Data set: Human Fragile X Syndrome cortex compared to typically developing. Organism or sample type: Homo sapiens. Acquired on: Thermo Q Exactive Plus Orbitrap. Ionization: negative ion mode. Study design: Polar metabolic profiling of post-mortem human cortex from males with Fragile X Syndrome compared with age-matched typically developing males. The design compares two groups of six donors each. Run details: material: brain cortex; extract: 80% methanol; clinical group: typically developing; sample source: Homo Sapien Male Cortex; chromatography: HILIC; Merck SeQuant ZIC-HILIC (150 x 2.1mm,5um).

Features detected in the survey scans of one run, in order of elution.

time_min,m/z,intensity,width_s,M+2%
12.75,121.051,1.2e5,6,-
12.75,136.051,1.2e5,20,-
12.75,157.051,1.0e5,6,-
12.75,92.024,9.5e4,14,-
12.75,118.040,8.8e4,12,-
12.75,133.051,8.7e4,6,-
12.75,130.040,8.5e4,7,-
12.75,105.045,8.5e4,12,-
12.75,175.062,7.6e4,12,-
12.75,150.066,6.4e4,16,-
12.75,137.035,6.0e4,14,-
12.75,189.077,5.9e4,6,-
12.75,147.067,5.9e4,6,-
12.75,162.066,5.8e4,10,-
12.75,186.078,5.7e4,12,-
12.75,160.051,5.7e4,6,-
12.75,202.073,5.4e4,6,-
12.75,133.040,5.4e4,6,-
12.75,177.077,4.7e4,6,-
12.75,110.035,4.7e4,10,-
12.75,119.024,4.5e4,6,-
12.75,173.046,4.3e4,6,-
12.75,125.035,3.9e4,6,-
12.75,93.008,3.9e4,6,-
12.75,99.019,3.8e4,14,-
12.75,216.089,3.8e4,6,-
12.75,146.071,3.7e4,6,-
12.75,164.046,3.2e4,6,-
12.75,134.071,3.1e4,6,-
12.75,139.006,3.1e4,74,-
12.77,238.128,5.0e4,68,-
12.77,202.943,4.0e4,79,-
12.77,287.039,3.8e4,15,-
12.77,145.092,3.2e4,6,-
12.80,313.186,3.2e5,32,-
12.82,243.081,6.0e4,35,-
12.82,283.074,3.0e4,16,-
12.87,162.957,5.0e4,42,-
12.89,156.102,2.9e4,7,-
12.92,196.928,3.2e4,17,-
12.94,131.035,9.6e4,9,-
12.94,158.943,4.7e4,19,-
12.94,188.939,3.9e4,17,-
12.94,204.913,3.8e4,16,-
12.94,228.932,3.4e4,11,-
12.99,145.051,1.5e5,13,-
12.99,153.066,8.3e4,22,-
13.01,133.040,3.5e4,6,-
13.04,122.035,9.5e4,7,-
13.04,130.040,7.1e4,9,-
13.04,160.051,4.6e4,7,-
13.04,177.077,3.8e4,9,-
13.04,93.008,3.4e4,13,-
13.04,144.056,3.3e4,23,-
13.04,341.192,9.3e4,19,-
13.11,155.946,1.4e5,68,-
13.11,118.050,4.7e4,186,-
13.13,174.954,1.5e5,80,-
13.13,156.951,3.0e4,9,-
13.16,145.061,4.2e4,22,-
13.18,293.063,1.7e5,28,-
13.18,132.085,1.5e5,25,-
13.18,213.084,1.2e5,32,-
13.18,174.961,4.2e4,64,-
13.18,149.046,3.3e4,16,-
13.18,96.984,3.0e4,57,-
13.19,445.193,3.2e4,17,-
13.21,154.061,2.9e5,71,-
13.21,156.077,2.8e5,23,-
13.21,521.328,1.2e5,14,-
13.21,369.186,6.9e4,20,-
13.21,271.082,5.2e4,24,-
13.21,565.295,5.2e4,16,-
13.21,489.159,4.5e4,21,-
13.21,385.173,3.8e4,19,-
13.21,413.162,3.6e4,22,-
13.23,178.059,3.2e5,30,-
13.23,123.044,1.7e5,35,-
13.23,347.216,1.3e5,17,-
13.23,211.060,5.6e4,29,-
13.23,543.296,3.9e4,16,-
13.23,229.062,5.5e4,29,-
13.25,174.101,1.2e5,26,-
13.25,384.193,4.7e4,21,-
13.25,347.070,4.5e4,17,-
13.25,196.089,4.0e4,25,-
13.28,128.034,2.9e5,33,-
13.28,253.077,9.2e4,29,-
13.28,196.057,5.3e4,26,-
13.28,315.045,4.9e4,30,-
13.28,89.020,4.6e4,14,-
13.28,173.097,4.3e4,9,-
13.28,258.082,3.3e4,23,-
13.28,136.936,3.2e4,45,-
13.28,391.168,5.4e4,21,-
13.30,96.976,9.5e4,62,-
13.30,126.091,3.0e4,36,-
13.30,315.033,3.0e4,35,-
13.31,391.180,9.4e4,23,-
13.33,173.957,2.4e5,122,-
13.33,235.079,1.4e5,33,-
13.38,258.157,1.4e5,25,-
13.38,145.051,8.6e4,6,-
13.38,150.066,5.5e4,29,-
13.38,125.035,3.1e4,10,-
13.40,234.921,4.3e4,72,-
13.40,206.163,3.2e4,80,-
13.40,104.034,3.2e4,97,-
13.42,135.029,3.3e4,30,-
13.45,233.924,6.9e4,74,-
13.45,301.051,6.1e4,35,-
13.45,310.902,5.0e4,70,-
13.45,147.029,3.6e4,38,-
13.47,187.062,3.8e4,6,-
13.47,124.050,3.4e4,17,-
13.50,162.959,7.1e4,10,-
13.57,94.992,1.3e5,29,-
13.57,96.976,9.3e4,26,-
13.57,292.892,9.1e4,80,-
13.57,136.948,7.9e4,105,-
13.59,78.958,3.3e5,23,-
13.59,166.053,3.2e5,128,-
13.64,121.028,3.0e5,25,-
13.64,187.119,7.0e4,23,-
13.64,313.931,5.2e4,67,-
13.64,118.950,4.7e4,85,-
13.65,435.045,7.7e4,18,-
13.67,116.927,1.3e5,26,-
13.67,140.071,3.5e4,26,-
13.69,109.040,1.9e5,38,-
13.69,121.040,1.3e5,16,-
13.69,145.051,1.0e5,12,-
13.69,96.008,4.1e4,54,-
13.69,147.067,4.0e4,16,-
13.72,123.044,2.0e5,38,-
13.72,86.023,4.1e4,9,-
13.72,286.912,3.9e4,67,-
13.72,213.143,3.1e4,90,-
13.74,89.020,3.8e4,15,-
13.74,201.113,3.4e4,139,-
13.76,107.035,3.0e5,26,-
13.76,132.056,1.8e5,51,-
13.76,130.040,1.0e5,15,-
13.76,145.051,9.3e4,10,-
13.76,131.035,7.6e4,15,-
13.76,160.051,4.5e4,12,-
13.76,187.062,4.1e4,13,-
13.76,119.024,3.6e4,12,-
13.76,202.073,3.6e4,13,-
13.76,144.056,3.5e4,12,-
13.76,133.040,3.4e4,13,-
13.76,173.046,3.3e4,16,-
13.76,146.071,3.2e4,15,-
13.81,216.922,3.0e4,92,-
13.84,162.960,9.6e4,25,-
13.84,303.204,3.1e4,48,-
13.86,235.953,3.1e4,115,-
13.89,131.035,6.4e4,4,-
13.91,90.970,1.8e5,115,-
13.91,89.026,3.7e4,9,-
13.96,166.053,3.5e5,23,-
13.96,128.034,2.5e5,18,-
13.96,208.934,8.5e4,137,-
13.96,131.035,5.7e4,10,-
13.96,147.067,4.5e4,16,-
13.96,133.040,3.1e4,18,-
13.98,158.943,5.0e4,146,-
13.98,124.050,3.9e4,25,-
13.98,196.928,3.8e4,89,-
14.01,224.916,4.3e4,79,-
14.01,155.107,3.1e4,95,-
14.03,121.028,3.0e5,76,-
14.03,110.035,3.5e4,25,-
14.06,114.932,4.6e4,19,-
14.06,149.046,3.8e4,35,-
14.06,210.931,3.7e4,82,-
14.06,137.060,3.6e4,53,-
14.08,131.035,4.6e4,9,-
14.11,143.107,2.7e5,6,-
14.11,129.091,2.2e5,71,-
14.11,220.147,3.7e4,13,-
14.11,149.060,3.7e4,53,-
14.11,152.046,3.3e4,6,-
14.11,172.142,3.0e4,28,-
14.13,140.965,1.1e5,67,-
14.13,89.026,3.7e4,7,-
14.15,189.077,3.7e4,16,-
14.15,152.926,3.1e4,61,-
14.18,131.035,7.6e4,7,-
14.20,144.110,3.2e4,54,-
14.25,90.970,1.8e5,28,-
14.25,192.919,3.3e4,94,-
14.28,115.075,3.1e5,261,-
14.28,107.035,2.8e5,7,-
14.28,116.927,2.1e5,25,-
14.28,94.992,1.5e5,15,-
14.28,133.040,3.0e4,7,-
14.30,131.035,8.4e4,6,-
14.35,182.955,3.2e4,88,-
14.37,99.019,3.0e4,35,-
